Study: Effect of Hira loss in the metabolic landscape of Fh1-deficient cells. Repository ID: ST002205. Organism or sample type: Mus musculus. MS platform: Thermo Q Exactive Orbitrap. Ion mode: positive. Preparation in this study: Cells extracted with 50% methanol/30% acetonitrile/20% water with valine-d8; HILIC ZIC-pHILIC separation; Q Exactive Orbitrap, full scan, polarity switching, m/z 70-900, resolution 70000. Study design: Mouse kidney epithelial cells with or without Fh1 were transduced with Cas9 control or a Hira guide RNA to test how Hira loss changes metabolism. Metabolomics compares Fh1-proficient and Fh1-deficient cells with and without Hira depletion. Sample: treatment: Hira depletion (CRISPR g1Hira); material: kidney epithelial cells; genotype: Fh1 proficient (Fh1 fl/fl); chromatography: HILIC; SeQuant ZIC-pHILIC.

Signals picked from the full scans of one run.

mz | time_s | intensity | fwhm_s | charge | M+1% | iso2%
273.167 | 995 | 5.6e5 | 20 | - | - | -
257.136 | 995 | 3.1e5 | 8 | - | - | -
173.078 | 995 | 3.0e5 | 10 | - | - | -
243.120 | 995 | 2.5e5 | 8 | - | - | -
362.023 | 995 | 2.5e5 | 7 | - | - | -
582.272 | 995 | 2.4e5 | 8 | - | - | -
79.021 | 996 | 2.3e6 | 25 | - | - | -
164.930 | 996 | 1.5e6 | 10 | - | - | -
226.904 | 996 | 1.0e6 | 10 | - | - | -
186.912 | 996 | 8.6e5 | 10 | - | - | -
296.051 | 996 | 7.8e5 | 9 | - | - | -
266.897 | 996 | 6.2e5 | 9 | - | - | -
204.922 | 996 | 4.8e5 | 7 | - | - | -
252.025 | 997 | 1.2e6 | 16 | - | - | -
208.002 | 997 | 4.6e5 | 14 | - | - | -
214.029 | 997 | 3.6e5 | 9 | - | - | -
166.975 | 998 | 1.6e6 | 16 | - | - | -
256.059 | 998 | 1.5e6 | 13 | - | - | -
128.969 | 998 | 4.2e5 | 15 | - | - | -
528.855 | 998 | 2.8e5 | 9 | - | - | -
253.059 | 1000 | 1.2e6 | 17 | - | - | -
128.946 | 1000 | 8.4e5 | 24 | - | - | -
147.998 | 1000 | 7.4e5 | 21 | - | - | -
168.938 | 1000 | 6.9e5 | 9 | - | - | -
236.933 | 1000 | 2.9e5 | 10 | - | - | -
169.980 | 1001 | 1.4e6 | 21 | - | - | -
885.796 | 1001 | 7.9e5 | 13 | - | - | -
229.141 | 1001 | 7.6e5 | 35 | - | - | -
611.869 | 1001 | 5.6e5 | 16 | 1 | 59 | -
843.804 | 1001 | 3.9e5 | 10 | - | - | -
886.764 | 1001 | 3.7e5 | 7 | - | - | -
644.340 | 1001 | 3.6e5 | 5 | - | - | -
171.099 | 1001 | 3.6e5 | 18 | - | - | -
499.826 | 1001 | 3.3e5 | 7 | - | - | -
621.856 | 1001 | 3.1e5 | 11 | - | - | -
532.833 | 1001 | 3.1e5 | 14 | - | - | -
292.876 | 1001 | 2.9e5 | 9 | - | - | -
354.895 | 1002 | 2.5e6 | 15 | - | - | -
769.811 | 1002 | 2.5e6 | 11 | - | - | -
760.793 | 1002 | 2.4e6 | 14 | - | - | -
782.775 | 1002 | 2.0e6 | 13 | 1 | 15 | -
236.922 | 1002 | 1.7e6 | 18 | - | - | -
643.838 | 1002 | 1.4e6 | 13 | - | - | -
826.739 | 1002 | 1.2e6 | 14 | - | - | -
895.785 | 1002 | 1.1e6 | 11 | - | - | -
831.811 | 1002 | 1.0e6 | 11 | - | - | -
612.838 | 1002 | 9.9e5 | 10 | - | - | -
571.850 | 1002 | 9.7e5 | 13 | - | - | -
718.802 | 1002 | 9.3e5 | 10 | - | - | -
802.784 | 1002 | 8.9e5 | 8 | - | - | -
605.791 | 1002 | 8.6e5 | 10 | - | - | -
581.838 | 1002 | 8.3e5 | 11 | - | - | -
348.990 | 1002 | 8.3e5 | 21 | - | - | -
747.829 | 1002 | 8.2e5 | 11 | - | - | -
170.950 | 1002 | 7.7e5 | 20 | - | - | -
623.829 | 1002 | 7.7e5 | 14 | - | - | -
728.323 | 1002 | 7.3e5 | 9 | 2 | 51 | -
729.792 | 1002 | 6.0e5 | 11 | - | - | -
583.811 | 1002 | 5.8e5 | 6 | - | - | -
854.296 | 1002 | 5.7e5 | 10 | - | - | -
561.829 | 1002 | 4.5e5 | 9 | - | - | -
687.801 | 1002 | 4.2e5 | 11 | - | - | -
885.296 | 1002 | 3.9e5 | 7 | - | - | -
711.755 | 1002 | 3.4e5 | 6 | - | - | -
497.855 | 1002 | 3.4e5 | 5 | - | - | -
504.850 | 1002 | 3.2e5 | 11 | - | - | -
74.228 | 1002 | 2.9e5 | 14 | - | - | -
442.901 | 1003 | 2.8e6 | 16 | - | - | -
811.802 | 1003 | 2.2e6 | 11 | - | - | -
804.757 | 1003 | 2.2e6 | 13 | - | - | -
685.829 | 1003 | 2.0e6 | 11 | - | - | -
398.885 | 1003 | 2.0e6 | 15 | - | - | -
696.820 | 1003 | 1.7e6 | 10 | - | - | -
674.838 | 1003 | 1.7e6 | 11 | - | - | -
780.802 | 1003 | 1.7e6 | 11 | 1 | 9 | -
764.738 | 1003 | 1.6e6 | 13 | - | - | -
276.914 | 1003 | 1.6e6 | 16 | - | - | -
844.775 | 1003 | 1.3e6 | 11 | - | - | -
665.819 | 1003 | 1.1e6 | 10 | - | - | -
813.774 | 1003 | 8.4e5 | 11 | - | - | -
771.784 | 1003 | 8.2e5 | 7 | - | - | -
603.820 | 1003 | 8.1e5 | 9 | - | - | -
634.820 | 1003 | 7.2e5 | 10 | - | - | -
812.304 | 1003 | 6.4e5 | 9 | - | - | -
590.856 | 1003 | 6.1e5 | 8 | - | - | -
625.788 | 1003 | 6.0e5 | 9 | - | - | -
801.313 | 1003 | 5.5e5 | 10 | - | - | -
759.322 | 1003 | 5.4e5 | 9 | 2 | 105 | -
897.756 | 1003 | 5.3e5 | 6 | - | - | -
448.850 | 1003 | 5.2e5 | 11 | - | - | -
793.766 | 1003 | 4.6e5 | 5 | - | - | -
317.916 | 1003 | 4.1e5 | 7 | - | - | -
781.303 | 1003 | 3.9e5 | 9 | - | - | -
85.219 | 1003 | 3.8e5 | 13 | - | - | -
888.741 | 1003 | 3.7e5 | 10 | 1 | 90 | -
594.804 | 1003 | 3.5e5 | 9 | - | - | -
352.984 | 1003 | 2.8e5 | 7 | - | - | -
758.820 | 1004 | 2.4e6 | 11 | 1 | 24 | -
720.775 | 1004 | 2.3e6 | 14 | 1 | 8 | -
727.820 | 1004 | 2.2e6 | 11 | 1 | 17 | -
